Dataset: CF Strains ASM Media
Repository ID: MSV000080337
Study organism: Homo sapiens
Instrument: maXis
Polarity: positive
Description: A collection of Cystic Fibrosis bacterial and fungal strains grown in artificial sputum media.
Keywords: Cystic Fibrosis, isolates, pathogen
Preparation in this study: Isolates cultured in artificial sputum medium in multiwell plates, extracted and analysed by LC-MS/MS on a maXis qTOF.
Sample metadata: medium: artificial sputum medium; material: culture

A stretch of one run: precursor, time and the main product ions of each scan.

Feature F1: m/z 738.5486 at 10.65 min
    [90.9294,4]
    [104.1054,5]
    [120.9670,6]
    [131.0383,4]
    [157.1209,4]
    [164.0101,12]
    [184.0754,32]
    [184.1047,7]
    [186.1278,4]
    [214.9897,4]
    [223.1006,5]
    [225.0436,4]
    [233.0822,4]
    [239.2406,4]
    [299.0696,4]
    [310.1366,4]
    [325.2935,4]
    [359.0310,4]
    [397.3122,4]
    [451.2541,4]
    [496.3823,4]
    [561.1696,4]
    [569.2888,4]
    [586.7659,4]
    [599.4955,11]
    [619.5244,4]
    [625.3755,5]
    [683.2595,4]
    [697.4742,4]
    [734.5669,5]
    [735.4454,8]
    [735.4568,5]
    [735.4789,8]
    [736.4330,10]
    [736.4883,9]
    [738.5461,100]

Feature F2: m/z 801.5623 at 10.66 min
    [87.0442,22]
    [115.0835,14]
    [117.0897,12]
    [145.0974,14]
    [171.1100,17]
    [186.1223,15]
    [189.1338,16]
    [196.0134,13]
    [200.1249,25]
    [203.1281,31]
    [229.0874,12]
    [229.1385,16]
    [247.1015,12]
    [289.1937,11]
    [306.1531,14]
    [307.2656,12]
    [309.1208,11]
    [311.1119,29]
    [367.1761,23]
    [406.3015,12]
    [417.2469,29]
    [456.3414,12]
    [457.2676,12]
    [473.2706,12]
    [475.2798,12]
    [480.3094,15]
    [533.3354,12]
    [586.4000,11]
    [607.3354,13]
    [661.6133,30]
    [720.5536,12]
    [739.6912,12]
    [741.5389,35]
    [786.6100,13]
    [799.5328,19]
    [801.5648,100]

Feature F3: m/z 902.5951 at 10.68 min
    [81.0262,9]
    [87.0479,12]
    [131.0382,14]
    [157.1346,13]
    [200.1228,14]
    [237.2001,13]
    [263.9239,9]
    [278.1123,13]
    [291.2014,11]
    [293.1688,12]
    [327.1385,12]
    [362.1902,11]
    [363.0987,11]
    [369.1533,17]
    [371.2270,9]
    [375.1631,14]
    [379.0156,10]
    [403.4851,10]
    [413.2746,12]
    [432.1719,11]
    [437.1410,9]
    [464.2478,10]
    [478.1418,12]
    [481.2635,17]
    [487.3255,9]
    [514.2912,11]
    [738.5348,9]
    [754.5726,10]
    [842.4951,10]
    [842.5796,13]
    [843.5657,10]
    [847.5540,12]
    [898.6473,10]
    [899.6000,20]
    [900.5780,34]
    [902.6002,100]

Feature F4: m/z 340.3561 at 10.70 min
    [80.9492,7]
    [96.0938,10]
    [102.0902,10]
    [107.0936,9]
    [111.1007,8]
    [114.0916,10]
    [114.1405,10]
    [116.1070,7]
    [126.0618,8]
    [130.1156,9]
    [155.8413,6]
    [168.1787,9]
    [173.0810,6]
    [173.1778,9]
    [175.0717,9]
    [184.0773,7]
    [186.2032,11]
    [188.0745,8]
    [214.2175,9]
    [235.0950,13]
    [237.1415,5]
    [253.1311,4]
    [257.2650,4]
    [286.1215,5]
    [296.3337,6]
    [297.3286,7]
    [303.3054,9]
    [325.2137,6]
    [340.3556,100]

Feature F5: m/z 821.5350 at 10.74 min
    [170.0790,16]
    [175.1323,13]
    [184.0682,17]
    [242.2753,14]
    [265.1038,15]
    [269.9319,15]
    [273.1815,16]
    [281.0984,15]
    [283.1217,18]
    [284.1146,26]
    [305.9847,13]
    [316.1724,12]
    [325.1280,12]
    [334.9432,13]
    [404.1599,14]
    [404.1999,14]
    [418.2810,13]
    [426.3892,13]
    [455.2542,16]
    [548.2797,14]
    [589.3922,21]
    [638.6176,17]
    [647.4312,14]
    [661.6246,14]
    [705.5345,13]
    [760.4920,13]
    [761.5460,15]
    [762.5282,14]
    [763.5485,14]
    [817.4918,13]
    [817.5605,25]
    [818.5607,27]
    [818.6971,13]
    [819.5192,16]
    [819.5620,17]
    [821.5381,100]

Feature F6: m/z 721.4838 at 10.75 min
    [97.0688,21]
    [173.0185,20]
    [184.0735,71]
    [191.0713,23]
    [200.1143,20]
    [221.0888,21]
    [221.1243,25]
    [233.1740,33]
    [264.2600,20]
    [266.2698,22]
    [267.0858,28]
    [285.0958,26]
    [340.2503,20]
    [514.2460,21]
    [577.5164,56]
    [578.5230,55]
    [579.5215,19]
    [580.5317,25]
    [605.5437,23]
    [607.3445,22]
    [608.3688,20]
    [609.3588,23]
    [661.3538,20]
    [661.4677,27]
    [662.4585,23]
    [666.4746,41]
    [669.4064,23]
    [670.3965,28]
    [671.3985,26]
    [703.4007,22]
    [704.4105,41]
    [717.4174,30]
    [718.4219,23]
    [719.4083,23]
    [719.4614,61]
    [721.4841,100]

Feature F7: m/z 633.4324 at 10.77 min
    [111.1133,6]
    [120.0772,7]
    [151.1229,6]
    [188.1232,14]
    [195.0688,7]
    [241.0606,11]
    [242.2843,6]
    [250.2701,6]
    [251.2575,6]
    [252.2679,6]
    [254.2165,8]
    [262.2519,8]
    [264.2657,13]
    [272.1276,7]
    [282.2822,9]
    [285.1607,6]
    [290.1301,6]
    [297.2772,6]
    [298.2686,6]
    [339.2166,6]
    [353.2119,7]
    [359.2147,7]
    [400.7101,6]
    [409.1819,15]
    [411.1914,7]
    [466.2366,6]
    [467.2716,7]
    [477.3416,7]
    [507.3849,6]
    [521.3107,47]
    [522.3124,7]
    [523.3156,9]
    [575.4031,6]
    [631.3948,16]
    [631.5717,12]
    [633.4327,100]

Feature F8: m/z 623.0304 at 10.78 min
    [123.9925,15]
    [182.9759,13]
    [212.9247,16]
    [228.9815,16]
    [238.2540,15]
    [250.2512,14]
    [251.0884,17]
    [252.2716,14]
    [264.2682,100]
    [265.2759,23]
    [282.2779,27]
    [287.9401,14]
    [312.3135,16]
    [331.9591,21]
    [340.3654,18]
    [351.9615,14]
    [393.9750,21]
    [394.2661,14]
    [413.9706,19]
    [477.9884,21]
    [479.0049,14]
    [494.0453,15]
    [496.9658,15]
    [511.2581,20]
    [540.0064,70]
    [540.0651,14]
    [558.0148,27]
    [567.3255,20]
    [568.3724,16]
    [602.0173,21]
    [620.3632,17]
    [620.5951,17]
    [621.2781,14]
    [621.3711,17]
    [621.4133,16]
    [623.0311,87]

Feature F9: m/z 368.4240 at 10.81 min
    [86.1007,10]
    [95.0870,9]
    [107.0894,10]
    [124.0853,9]
    [128.1459,14]
    [133.1030,9]
    [148.0594,15]
    [149.0916,7]
    [184.0717,12]
    [199.1505,10]
    [242.0984,8]
    [261.0986,12]
    [262.1404,7]
    [283.2569,6]
    [324.3194,5]
    [325.3281,7]
    [326.3221,11]
    [332.1761,12]
    [350.2775,8]
    [359.2105,6]
    [368.4229,100]

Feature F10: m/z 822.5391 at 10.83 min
    [67.0682,20]
    [68.8973,20]
    [107.0895,19]
    [107.9656,23]
    [108.0482,22]
    [145.0850,21]
    [169.0874,24]
    [175.1295,24]
    [179.1403,20]
    [185.0766,27]
    [206.0572,26]
    [237.1035,23]
    [244.0046,20]
    [260.1619,22]
    [283.1142,19]
    [305.9770,19]
    [313.1361,20]
    [376.1554,19]
    [379.1676,22]
    [432.6715,20]
    [486.3172,19]
    [535.2457,19]
    [536.5387,19]
    [537.3402,19]
    [566.4169,19]
    [634.6818,27]
    [732.3550,19]
    [734.0020,19]
    [760.4954,24]
    [761.5211,25]
    [762.5704,26]
    [818.5701,29]
    [819.5217,23]
    [820.5378,95]
    [820.6485,26]
    [822.5412,100]

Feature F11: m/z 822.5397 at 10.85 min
    [69.8844,23]
    [141.0482,23]
    [161.0586,24]
    [177.1032,21]
    [178.9040,26]
    [217.0875,20]
    [233.1732,19]
    [234.1121,19]
    [237.1073,19]
    [238.1201,22]
    [247.0983,36]
    [249.1838,19]
    [265.2498,19]
    [283.1179,84]
    [288.9875,23]
    [289.1970,19]
    [321.2765,21]
    [323.1122,25]
    [356.2079,19]
    [366.1547,24]
    [379.1669,21]
    [435.2814,23]
    [521.2802,19]
    [537.4981,24]
    [701.4246,20]
    [757.5740,23]
    [758.5538,27]
    [759.5094,22]
    [761.5162,30]
    [768.5342,19]
    [781.5558,22]
    [818.5642,41]
    [818.6073,25]
    [819.5265,89]
    [820.5474,75]
    [822.5411,100]

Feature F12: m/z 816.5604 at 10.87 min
    [117.0929,7]
    [157.0899,6]
    [164.8114,6]
    [184.0736,30]
    [186.1250,8]
    [230.8055,6]
    [255.1783,6]
    [260.8202,7]
    [263.0911,8]
    [264.2683,7]
    [265.1061,7]
    [265.2822,7]
    [280.1617,6]
    [281.1031,12]
    [283.1103,7]
    [288.1972,6]
    [321.2867,6]
    [323.1136,9]
    [352.1525,6]
    [360.1505,7]
    [363.1937,6]
    [393.2611,6]
    [404.2884,6]
    [437.2430,9]
    [455.2633,6]
    [754.5246,6]
    [756.5276,8]
    [757.5397,7]
    [758.5317,6]
    [769.4528,6]
    [794.5242,6]
    [796.7053,6]
    [814.5431,39]
    [815.0110,6]
    [815.0564,9]
    [816.5583,100]

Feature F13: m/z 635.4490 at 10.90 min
    [97.0668,3]
    [102.0912,4]
    [141.1616,4]
    [177.0954,3]
    [199.8898,4]
    [251.2467,3]
    [252.2654,4]
    [255.2642,4]
    [260.0889,4]
    [262.2594,4]
    [264.2690,7]
    [266.2773,3]
    [279.1114,5]
    [282.2933,3]
    [319.2201,3]
    [335.1149,5]
    [336.1091,4]
    [367.3388,3]
    [406.2856,5]
    [449.2490,3]
    [459.2977,3]
    [466.2454,3]
    [497.3529,3]
    [521.3130,13]
    [522.3184,4]
    [522.3885,4]
    [523.3258,22]
    [524.3318,7]
    [553.3880,3]
    [577.3613,4]
    [580.3842,4]
    [605.6566,4]
    [632.4009,3]
    [633.4341,55]
    [633.5673,5]
    [635.4484,100]

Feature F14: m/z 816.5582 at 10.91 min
    [108.0299,8]
    [115.0750,11]
    [118.0884,10]
    [124.0548,10]
    [184.0769,35]
    [185.0706,8]
    [186.1306,8]
    [208.1117,8]
    [211.0903,8]
    [238.1351,8]
    [263.0941,11]
    [264.2652,15]
    [267.1278,9]
    [281.0998,12]
    [283.1187,15]
    [289.1972,9]
    [293.1705,23]
    [311.1598,8]
    [320.1542,15]
    [323.1113,14]
    [334.1586,9]
    [391.2828,12]
    [392.2845,12]
    [398.2004,9]
    [436.2485,9]
    [553.1463,8]
    [641.3918,8]
    [646.6888,8]
    [683.4193,8]
    [688.6119,9]
    [727.0142,9]
    [734.5158,8]
    [757.5421,9]
    [813.5927,10]
    [814.5386,36]
    [816.5571,100]

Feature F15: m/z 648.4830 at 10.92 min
    [116.0688,17]
    [121.1072,18]
    [176.1048,18]
    [185.0988,31]
    [190.1223,67]
    [217.1199,21]
    [235.7699,17]
    [245.1169,27]
    [258.1508,24]
    [262.2517,32]
    [264.2693,78]
    [265.2666,24]
    [276.1593,28]
    [282.2759,19]
    [286.1434,100]
    [304.1541,27]
    [322.1628,40]
    [350.1585,20]
    [360.2108,26]
    [378.2291,94]
    [379.2290,28]
    [406.2224,61]
    [407.2259,31]
    [434.2890,24]
    [462.2824,42]
    [490.3490,17]
    [518.3327,18]
    [535.3148,23]
    [536.3605,23]
    [537.2744,25]
    [537.3591,20]
    [593.3318,18]
    [630.6051,28]
    [646.4200,23]
    [646.6279,17]
    [648.4844,39]

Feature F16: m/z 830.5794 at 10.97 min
    [87.0430,6]
    [115.0818,7]
    [117.0975,6]
    [124.0818,6]
    [131.0479,6]
    [172.0898,6]
    [175.1306,7]
    [184.0757,7]
    [233.1742,5]
    [247.0962,6]
    [247.2431,6]
    [267.9969,6]
    [287.0791,6]
    [319.2177,8]
    [321.2025,5]
    [333.1561,8]
    [334.1608,10]
    [339.1456,6]
    [340.1090,6]
    [352.1769,6]
    [374.3069,6]
    [376.1860,5]
    [394.1936,6]
    [406.3110,6]
    [464.3075,6]
    [510.2804,7]
    [658.4238,9]
    [703.4346,6]
    [710.2947,6]
    [716.5173,5]
    [762.6520,6]
    [771.5823,9]
    [772.5748,6]
    [827.6100,5]
    [828.5679,27]
    [830.5748,100]

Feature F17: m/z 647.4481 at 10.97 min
    [190.1264,26]
    [191.1361,14]
    [193.0489,20]
    [217.1203,16]
    [227.1200,17]
    [242.1497,12]
    [245.1240,22]
    [262.2517,22]
    [264.2703,100]
    [265.2729,19]
    [276.1652,33]
    [286.1447,45]
    [286.2041,12]
    [287.1437,24]
    [294.1377,13]
    [304.1585,51]
    [311.9784,14]
    [322.1642,32]
    [332.2329,15]
    [350.1694,14]
    [360.2177,13]
    [378.2294,24]
    [406.2267,16]
    [409.3419,14]
    [434.2974,16]
    [463.2823,12]
    [490.3584,16]
    [535.3236,45]
    [536.3246,14]
    [536.3579,24]
    [538.2886,14]
    [589.4317,12]
    [589.4604,12]
    [644.5887,15]
    [645.4799,16]
    [647.4492,71]

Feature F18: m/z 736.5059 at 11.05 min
    [109.0672,9]
    [165.0916,10]
    [166.0664,11]
    [179.0682,10]
    [181.1225,12]
    [184.0714,93]
    [184.1204,12]
    [221.0774,14]
    [233.1453,10]
    [238.0761,9]
    [239.0910,97]
    [239.1447,11]
    [240.0990,12]
    [257.0992,26]
    [259.1624,10]
    [263.2554,10]
    [264.2595,13]
    [267.0815,9]
    [274.0591,9]
    [279.0891,14]
    [299.1068,10]
    [308.1476,30]
    [390.2150,10]
    [444.2427,11]
    [475.3286,10]
    [562.3696,9]
    [620.5294,10]
    [623.3694,20]
    [624.3791,12]
    [661.5881,10]
    [674.4479,9]
    [675.4698,14]
    [733.4814,14]
    [734.4875,30]
    [734.5698,10]
    [736.4994,100]

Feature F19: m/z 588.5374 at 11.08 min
    [89.0662,18]
    [130.1591,19]
    [133.0942,22]
    [143.0643,14]
    [176.9550,23]
    [209.0790,20]
    [262.1444,21]
    [267.2705,19]
    [283.8369,17]
    [295.1976,19]
    [308.2838,14]
    [309.2129,15]
    [321.2118,17]
    [325.1212,25]
    [345.2445,15]
    [352.9101,18]
    [414.3707,20]
    [415.2776,15]
    [421.0172,13]
    [423.2307,18]
    [461.2804,15]
    [471.2903,23]
    [471.3251,15]
    [510.4713,21]
    [510.5027,15]
    [540.4745,13]
    [543.5984,16]
    [551.4360,15]
    [585.5095,23]
    [585.9569,20]
    [586.4815,15]
    [586.5970,16]
    [588.5457,100]

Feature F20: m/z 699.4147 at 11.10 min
    [87.0426,14]
    [98.9860,11]
    [117.0925,13]
    [125.0023,11]
    [161.9508,12]
    [173.1603,18]
    [184.0188,17]
    [184.0735,52]
    [210.1099,10]
    [213.0853,11]
    [224.7490,14]
    [233.2102,9]
    [264.2704,10]
    [296.0050,10]
    [296.2547,10]
    [302.2069,10]
    [311.2900,9]
    [314.2713,9]
    [498.8133,12]
    [521.3268,11]
    [540.3975,9]
    [560.5070,12]
    [565.4595,10]
    [577.5043,11]
    [580.4523,9]
    [590.3986,11]
    [591.3554,11]
    [599.5115,9]
    [600.5026,9]
    [604.5604,17]
    [669.4374,13]
    [678.4476,10]
    [695.6240,9]
    [696.5101,11]
    [696.6277,9]
    [699.4141,100]

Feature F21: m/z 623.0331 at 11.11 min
    [57.9936,17]
    [125.9932,17]
    [137.0613,16]
    [184.0027,17]
    [225.1425,16]
    [241.1296,17]
    [245.9379,19]
    [252.2660,17]
    [264.2662,100]
    [265.2720,22]
    [266.1707,16]
    [282.2814,30]
    [283.2824,17]
    [288.9476,16]
    [291.9254,15]
    [295.1267,16]
    [308.2951,16]
    [325.3444,17]
    [329.9500,29]
    [343.2220,23]
    [350.3465,20]
    [393.9758,21]
    [394.9646,16]
    [415.9680,28]
    [477.9906,67]
    [538.4169,17]
    [540.0094,85]
    [558.0185,23]
    [574.3859,23]
    [602.6869,18]
    [604.2593,16]
    [618.7307,21]
    [619.3698,25]
    [620.3799,24]
    [621.4088,23]
    [623.0342,44]

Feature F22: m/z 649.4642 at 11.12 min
    [93.0686,2]
    [139.0744,3]
    [167.1006,2]
    [178.0169,2]
    [193.0798,2]
    [211.0577,3]
    [213.0757,18]
    [214.0777,9]
    [217.1244,4]
    [252.2628,3]
    [262.2513,3]
    [264.2673,12]
    [282.2804,4]
    [292.1656,2]
    [304.1488,4]
    [322.1724,3]
    [365.1959,4]
    [375.2672,2]
    [378.2283,2]
    [406.2222,5]
    [423.2000,4]
    [425.2104,3]
    [477.3170,4]
    [535.3206,5]
    [536.3240,2]
    [537.3376,9]
    [538.3419,9]
    [539.3337,3]
    [548.2568,2]
    [589.4445,6]
    [589.5319,4]
    [590.4454,2]
    [646.6257,2]
    [647.4476,34]
    [647.6331,3]
    [649.4636,100]

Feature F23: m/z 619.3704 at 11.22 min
    [161.0818,25]
    [182.1576,18]
    [199.0676,18]
    [212.2418,21]
    [213.1870,21]
    [253.2679,17]
    [264.2669,100]
    [282.2759,35]
    [286.3248,18]
    [288.1981,18]
    [289.9488,18]
    [308.9405,19]
    [310.1969,19]
    [331.9513,45]
    [333.9525,27]
    [344.2269,19]
    [371.9718,18]
    [405.3174,17]
    [434.0062,25]
    [435.9755,25]
    [455.9761,23]
    [475.9878,33]
    [477.9899,40]
    [511.2547,18]
    [515.3124,20]
    [536.4862,19]
    [540.0093,96]
    [541.0091,29]
    [558.0195,27]
    [559.0261,21]
    [581.4957,19]
    [593.5427,26]
    [602.5261,17]
    [615.5803,18]
    [616.5895,24]
    [617.3989,34]

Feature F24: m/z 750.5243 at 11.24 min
    [104.1055,9]
    [123.0429,8]
    [151.1527,8]
    [154.1096,11]
    [184.0731,8]
    [189.1039,8]
    [206.0883,9]
    [221.0774,14]
    [223.0681,8]
    [223.1008,9]
    [233.0834,10]
    [251.0906,25]
    [251.1365,9]
    [252.0888,8]
    [253.1146,21]
    [269.0985,16]
    [271.1170,13]
    [323.2140,9]
    [331.2435,9]
    [393.3719,8]
    [433.2975,8]
    [464.2772,9]
    [534.3555,13]
    [554.9901,8]
    [593.6917,9]
    [633.5785,9]
    [686.5308,16]
    [687.4981,8]
    [688.5139,19]
    [689.4908,19]
    [708.2278,9]
    [746.5411,19]
    [747.4999,45]
    [747.5654,15]
    [748.5247,100]
    [750.5303,39]

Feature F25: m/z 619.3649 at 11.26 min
    [87.9947,20]
    [101.0635,23]
    [138.1338,23]
    [156.1870,24]
    [180.9173,23]
    [184.9826,18]
    [204.1506,24]
    [242.0161,22]
    [264.2314,22]
    [264.2693,67]
    [279.2279,20]
    [282.2792,33]
    [285.0006,18]
    [307.1476,18]
    [330.3434,18]
    [351.9673,44]
    [353.9600,35]
    [371.9559,18]
    [406.0135,18]
    [416.0321,20]
    [455.9853,40]
    [475.9980,47]
    [478.0009,26]
    [540.0009,72]
    [540.0500,19]
    [541.0043,26]
    [558.0222,69]
    [573.3643,37]
    [584.6402,19]
    [587.5951,18]
    [604.6222,18]
    [616.3342,22]
    [616.5737,19]
    [616.6174,23]
    [617.3661,19]
    [619.3676,100]

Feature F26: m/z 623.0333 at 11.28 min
    [92.9750,16]
    [129.0416,18]
    [162.9466,16]
    [208.9705,16]
    [212.9201,16]
    [237.1489,16]
    [250.2589,18]
    [264.2678,100]
    [265.2703,20]
    [270.9825,17]
    [282.2781,42]
    [289.9556,19]
    [292.9862,18]
    [311.2903,16]
    [312.3047,20]
    [331.9588,19]
    [351.9620,23]
    [352.2170,17]
    [371.0178,16]
    [373.9720,16]
    [393.9802,32]
    [454.3067,17]
    [455.0569,20]
    [475.9914,33]
    [477.9857,37]
    [538.5141,16]
    [540.0123,37]
    [541.0110,21]
    [561.4067,18]
    [604.5992,24]
    [605.5724,18]
    [619.3588,26]
    [620.4252,21]
    [621.3934,31]
    [621.4458,18]
    [623.0349,72]

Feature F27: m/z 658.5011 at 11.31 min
    [87.0406,8]
    [153.0526,9]
    [163.0781,8]
    [189.0737,9]
    [225.0750,20]
    [227.2018,9]
    [250.1827,8]
    [253.1912,9]
    [267.0919,9]
    [296.2301,8]
    [327.2216,8]
    [336.2474,8]
    [374.7093,8]
    [375.2675,9]
    [377.1992,8]
    [385.2059,8]
    [407.4442,10]
    [432.2398,9]
    [434.2522,15]
    [436.3728,8]
    [437.2827,8]
    [477.3163,8]
    [491.4123,9]
    [542.3295,8]
    [543.2048,10]
    [544.3595,29]
    [544.9297,11]
    [545.3685,19]
    [545.4913,12]
    [546.3774,9]
    [549.3373,11]
    [602.4464,17]
    [653.3428,8]
    [655.4871,9]
    [656.4859,100]
    [658.4982,71]

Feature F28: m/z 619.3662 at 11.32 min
    [125.9996,24]
    [139.0721,28]
    [175.0326,21]
    [195.1210,21]
    [210.0921,30]
    [224.0815,27]
    [234.1456,22]
    [262.2547,28]
    [264.2683,100]
    [280.2748,22]
    [289.9378,21]
    [323.0922,21]
    [329.9457,21]
    [338.3428,21]
    [349.1783,25]
    [355.3642,22]
    [371.2963,23]
    [372.0244,23]
    [393.9696,47]
    [396.9477,21]
    [414.9619,30]
    [433.9824,21]
    [434.9497,28]
    [471.3250,23]
    [475.2821,23]
    [477.9833,31]
    [478.0292,31]
    [478.0597,25]
    [494.3209,26]
    [498.2885,25]
    [540.0082,76]
    [541.0114,25]
    [558.0125,23]
    [574.3581,29]
    [617.4072,23]
    [619.3642,86]

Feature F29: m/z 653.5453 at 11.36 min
    [99.0847,7]
    [113.1279,6]
    [116.0730,7]
    [123.1156,8]
    [146.8554,7]
    [156.1768,7]
    [165.1280,7]
    [190.1227,10]
    [191.1127,7]
    [192.1355,27]
    [208.1333,8]
    [225.0773,14]
    [226.0795,10]
    [236.1281,16]
    [243.0768,7]
    [253.1216,7]
    [262.1059,19]
    [263.1094,11]
    [264.1217,100]
    [265.1275,11]
    [268.2009,6]
    [280.1170,27]
    [282.1340,9]
    [282.1816,7]
    [284.1317,6]
    [284.2993,7]
    [303.0949,7]
    [370.2273,6]
    [388.2354,7]
    [432.2328,17]
    [482.3896,13]
    [544.3598,39]
    [545.3641,14]
    [594.5012,11]
    [633.6310,10]
    [650.4778,11]

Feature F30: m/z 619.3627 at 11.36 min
    [50.9477,17]
    [80.9458,15]
    [109.1027,21]
    [120.9919,21]
    [168.0760,22]
    [175.1297,19]
    [183.8512,21]
    [216.9264,15]
    [232.9274,21]
    [262.2539,38]
    [264.2703,89]
    [267.9438,16]
    [282.2803,21]
    [290.9270,15]
    [291.9043,19]
    [304.9423,18]
    [333.9367,17]
    [391.9928,16]
    [407.2516,17]
    [412.9840,19]
    [413.9680,17]
    [419.2205,21]
    [449.3616,17]
    [456.0102,16]
    [457.9728,16]
    [475.9979,33]
    [540.0046,24]
    [559.0251,23]
    [559.5037,16]
    [573.3593,30]
    [573.3987,16]
    [575.2948,16]
    [591.8810,18]
    [602.0150,15]
    [605.3823,20]
    [619.3610,100]

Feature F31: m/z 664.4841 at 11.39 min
    [109.1048,16]
    [131.0338,9]
    [161.0596,12]
    [179.0677,6]
    [197.0807,10]
    [204.1333,8]
    [207.1349,7]
    [218.9161,6]
    [221.1482,8]
    [225.0769,21]
    [227.0888,7]
    [242.2787,7]
    [264.2678,10]
    [265.2434,7]
    [282.2830,7]
    [312.3003,6]
    [317.2554,6]
    [338.3174,7]
    [365.1702,7]
    [373.6711,6]
    [377.2017,6]
    [434.2328,7]
    [439.2178,7]
    [465.3540,6]
    [489.3170,8]
    [490.3181,7]
    [549.3386,7]
    [551.3531,7]
    [601.4441,18]
    [602.4462,15]
    [603.4545,8]
    [661.4642,100]
    [661.5519,8]
    [662.4671,59]
    [662.6068,13]
    [664.4805,13]

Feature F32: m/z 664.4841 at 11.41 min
    [87.0611,14]
    [110.1123,13]
    [133.0968,12]
    [135.0810,11]
    [171.0349,13]
    [186.0739,12]
    [189.0549,13]
    [207.0686,11]
    [208.0654,14]
    [209.0777,13]
    [225.0791,23]
    [226.0799,13]
    [227.0869,19]
    [233.1737,12]
    [243.0874,11]
    [250.2523,12]
    [264.2656,22]
    [295.2325,12]
    [297.2114,20]
    [309.2731,12]
    [325.1458,12]
    [325.2618,13]
    [371.1859,11]
    [430.3445,15]
    [439.2145,15]
    [489.3124,22]
    [492.3385,11]
    [495.2545,18]
    [550.3468,13]
    [601.4521,23]
    [603.4631,14]
    [621.0120,11]
    [661.4667,100]
    [662.4737,98]
    [662.6341,17]
    [664.4833,40]

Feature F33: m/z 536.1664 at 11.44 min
    [55.9292,14]
    [107.0858,16]
    [137.9703,16]
    [149.0457,35]
    [222.0932,11]
    [223.0635,11]
    [225.0423,16]
    [227.0374,13]
    [239.0934,27]
    [262.2498,33]
    [264.2719,30]
    [267.0144,15]
    [281.0512,53]
    [282.0544,14]
    [282.2786,100]
    [283.0536,12]
    [283.2783,19]
    [299.0596,63]
    [299.3005,17]
    [300.0615,22]
    [300.3056,11]
    [301.0602,21]
    [309.3218,15]
    [318.7944,13]
    [327.9596,21]
    [336.8047,12]
    [341.0182,11]
    [347.9764,16]
    [359.0377,20]
    [361.0533,14]
    [369.3421,12]
    [377.0183,11]
    [415.0373,13]
    [416.0789,11]
    [426.8070,14]
    [471.8048,12]

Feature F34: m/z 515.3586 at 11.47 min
    [98.1176,20]
    [117.9588,18]
    [144.1006,16]
    [149.0412,12]
    [164.9212,16]
    [186.9994,12]
    [217.8703,18]
    [221.1955,9]
    [239.1208,17]
    [256.2624,15]
    [257.2658,10]
    [260.8106,8]
    [277.0859,9]
    [283.3216,16]
    [318.0952,14]
    [320.7918,10]
    [353.2390,10]
    [355.3419,10]
    [363.7948,8]
    [381.7881,11]
    [408.7863,15]
    [413.3034,17]
    [415.8026,9]
    [418.2972,9]
    [426.7841,9]
    [428.8070,15]
    [443.2055,9]
    [444.8307,9]
    [457.3655,11]
    [470.3195,10]
    [490.9675,11]
    [512.5129,11]
    [513.3366,17]
    [513.4087,9]
    [513.5096,31]
    [515.3517,100]

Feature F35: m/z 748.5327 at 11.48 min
    [125.0020,13]
    [139.0346,12]
    [140.1008,12]
    [150.1352,17]
    [159.1822,11]
    [184.0751,11]
    [194.9989,13]
    [208.8809,11]
    [211.0649,14]
    [227.2048,12]
    [228.0931,11]
    [260.1593,17]
    [265.2596,11]
    [294.2082,13]
    [320.1519,19]
    [345.2041,11]
    [360.2412,11]
    [391.2967,11]
    [403.9209,12]
    [463.2229,15]
    [466.3194,14]
    [514.2648,12]
    [549.7292,13]
    [604.4242,14]
    [635.9260,11]
    [653.6326,11]
    [667.5320,16]
    [688.5178,22]
    [689.5192,16]
    [702.4073,14]
    [702.4781,14]
    [703.3993,26]
    [704.4117,16]
    [730.5236,13]
    [744.5397,25]
    [748.5275,100]

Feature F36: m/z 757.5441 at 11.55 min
    [87.0404,11]
    [111.1196,11]
    [124.0900,15]
    [125.1284,11]
    [146.9796,18]
    [149.0554,19]
    [158.9662,14]
    [184.0736,100]
    [200.1198,16]
    [203.1202,12]
    [229.1441,16]
    [238.9112,11]
    [274.1416,12]
    [277.1614,14]
    [279.1585,12]
    [282.0442,11]
    [291.1198,12]
    [304.9695,12]
    [315.1092,12]
    [320.1424,12]
    [321.2220,12]
    [335.2269,13]
    [367.2655,14]
    [397.3764,12]
    [447.1049,12]
    [475.3245,14]
    [505.1042,12]
    [517.5284,12]
    [591.5414,11]
    [603.5923,11]
    [619.5194,11]
    [621.4208,11]
    [629.5842,12]
    [711.5095,14]
    [717.4362,12]
    [757.5337,20]

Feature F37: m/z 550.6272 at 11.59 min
    [87.0441,17]
    [121.1055,10]
    [149.1283,8]
    [168.0374,11]
    [264.2693,11]
    [265.2753,15]
    [266.2799,5]
    [269.7229,15]
    [296.3049,10]
    [298.3340,7]
    [299.3477,11]
    [314.3053,7]
    [367.1666,12]
    [383.1558,5]
    [476.3219,7]
    [530.5424,7]
    [531.3027,5]
    [532.5599,9]
    [533.5594,7]
    [534.5104,6]
    [535.5357,11]
    [547.3537,9]
    [547.9724,8]
    [548.1213,11]
    [548.2796,10]
    [548.4565,9]
    [548.5682,7]
    [550.6234,100]

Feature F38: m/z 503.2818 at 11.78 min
    [107.9640,13]
    [122.1055,12]
    [149.1143,12]
    [167.0343,7]
    [256.2788,5]
    [257.1547,10]
    [260.2977,6]
    [277.2784,9]
    [279.1916,10]
    [295.0038,5]
    [311.1322,9]
    [321.1521,6]
    [366.9776,8]
    [381.2569,7]
    [399.2562,9]
    [404.6811,10]
    [415.2260,5]
    [435.2450,9]
    [436.9886,7]
    [437.2213,9]
    [443.3695,5]
    [447.2977,19]
    [457.2811,29]
    [457.4344,7]
    [458.2805,8]
    [464.1551,13]
    [501.2909,10]
    [501.3571,12]
    [503.2836,100]

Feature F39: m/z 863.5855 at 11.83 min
    [117.0969,18]
    [141.1664,13]
    [181.0964,14]
    [187.1409,13]
    [200.1633,23]
    [229.0846,11]
    [275.1603,11]
    [294.1027,13]
    [311.1132,11]
    [325.2148,13]
    [353.1309,14]
    [359.2159,15]
    [367.1827,21]
    [369.1814,11]
    [378.1924,11]
    [380.1704,11]
    [389.3019,9]
    [391.2104,10]
    [422.2136,10]
    [427.4293,9]
    [458.7953,10]
    [527.9919,9]
    [725.5519,10]
    [740.5191,10]
    [748.1062,10]
    [775.5108,9]
    [801.5695,10]
    [821.0213,12]
    [826.4756,11]
    [847.4429,9]
    [860.5482,10]
    [860.5992,10]
    [860.6370,19]
    [861.5726,16]
    [861.7239,10]
    [863.5822,100]

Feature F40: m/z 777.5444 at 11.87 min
    [99.0786,13]
    [117.0965,15]
    [133.0756,11]
    [146.9852,11]
    [184.0693,16]
    [193.0823,11]
    [200.1141,18]
    [221.0814,14]
    [233.0453,16]
    [258.1587,18]
    [261.1665,12]
    [265.0746,14]
    [265.1392,12]
    [267.0864,12]
    [285.1138,13]
    [319.2619,11]
    [325.1565,15]
    [335.2198,12]
    [472.2998,12]
    [474.3238,12]
    [511.3241,14]
    [521.3925,15]
    [522.3961,22]
    [527.3511,15]
    [533.0451,13]
    [533.3297,12]
    [535.3331,13]
    [559.0983,14]
    [591.4156,13]
    [661.6446,12]
    [662.5858,12]
    [765.5046,12]
    [774.9716,12]
    [775.5364,50]
    [775.6690,12]
    [777.5460,100]
